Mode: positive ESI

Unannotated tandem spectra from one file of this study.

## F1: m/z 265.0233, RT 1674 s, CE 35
mass:242.8818 height:18.7
mass:237.0360 height:58.5
mass:237.0204 height:56.6
mass:235.0201 height:30.3
mass:235.0050 height:30.5
mass:224.9553 height:19.0
mass:219.0245 height:46.2
mass:219.0107 height:70.3
mass:205.0082 height:16.3
mass:189.0124 height:25.2
mass:189.0015 height:23.1
mass:174.9961 height:81.7
mass:170.9916 height:100.0
mass:159.0005 height:62.5

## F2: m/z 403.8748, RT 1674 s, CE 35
mass:403.8745 height:15.9
mass:398.8691 height:19.1
mass:381.8591 height:10.0
mass:380.8587 height:100.0
mass:363.8489 height:7.1
mass:362.8852 height:11.3
mass:362.8480 height:78.6
mass:344.8753 height:13.5
mass:343.2090 height:10.3
mass:315.1798 height:5.7
mass:209.1171 height:22.5
mass:165.0908 height:14.8
mass:133.0856 height:5.8
mass:121.0647 height:7.4

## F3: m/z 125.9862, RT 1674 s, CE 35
mass:84.8639 height:100.0

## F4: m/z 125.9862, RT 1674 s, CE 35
mass:98.9548 height:100.0

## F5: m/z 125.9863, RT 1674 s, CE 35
mass:84.8907 height:100.0

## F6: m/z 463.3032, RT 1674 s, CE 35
mass:433.3495 height:13.8
mass:421.8625 height:11.9
mass:378.2125 height:14.0
mass:377.2065 height:100.0
mass:377.1755 height:60.0
mass:338.1765 height:29.2
mass:338.1501 height:16.0
mass:317.0038 height:15.8
mass:298.9926 height:19.7
mass:243.1264 height:25.2
mass:215.0940 height:41.4
mass:215.0806 height:17.5
mass:199.0984 height:73.1
mass:199.0866 height:28.4

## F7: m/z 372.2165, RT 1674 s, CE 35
mass:365.1483 height:9.0
mass:356.0704 height:6.4
mass:355.1962 height:6.9
mass:351.2060 height:7.2
mass:350.7048 height:35.7
mass:350.2031 height:100.0
mass:327.2014 height:12.1
mass:321.1220 height:8.0
mass:277.0960 height:7.3
mass:262.1250 height:12.0
mass:249.1171 height:13.1
mass:240.1118 height:6.4
mass:233.0697 height:7.0
mass:218.0986 height:6.6

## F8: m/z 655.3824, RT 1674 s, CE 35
mass:637.4870 height:13.4
mass:637.3945 height:9.6
mass:612.3499 height:19.7
mass:611.3464 height:100.0
mass:567.3193 height:14.3
mass:554.3015 height:11.2
mass:529.3732 height:23.0
mass:506.7626 height:9.5
mass:479.2680 height:12.2
mass:435.2417 height:11.0
mass:321.1218 height:11.2
mass:311.2944 height:18.2
mass:277.0959 height:19.5
mass:233.0697 height:18.4

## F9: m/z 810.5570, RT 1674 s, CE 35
mass:794.5762 height:22.3
mass:794.4822 height:16.3
mass:793.4780 height:100.0
mass:749.5433 height:8.1
mass:749.4570 height:5.6
mass:705.5128 height:4.6
mass:667.4222 height:9.6
mass:667.3498 height:6.4
mass:353.2282 height:4.8
mass:335.2688 height:11.1
mass:335.2429 height:6.4
mass:291.2402 height:22.0
mass:291.2194 height:11.3
mass:247.2118 height:4.7

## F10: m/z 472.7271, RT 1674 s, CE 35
mass:461.1354 height:61.9
mass:455.3376 height:48.2
mass:450.7258 height:43.1
mass:450.2257 height:39.7
mass:449.7238 height:100.0
mass:445.1204 height:19.7
mass:443.1250 height:90.9
mass:426.7214 height:17.4
mass:399.2633 height:17.7
mass:398.7617 height:46.3
mass:387.9614 height:74.9
mass:369.9509 height:49.8
mass:337.2049 height:19.5
mass:319.1945 height:34.9

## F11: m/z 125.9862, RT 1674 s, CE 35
mass:125.9880 height:100.0
mass:109.0440 height:15.6
mass:108.0432 height:10.3
mass:98.9400 height:12.5
mass:98.9294 height:12.0
mass:98.9066 height:10.8
mass:98.0193 height:9.9

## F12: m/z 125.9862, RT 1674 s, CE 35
mass:84.8989 height:100.0
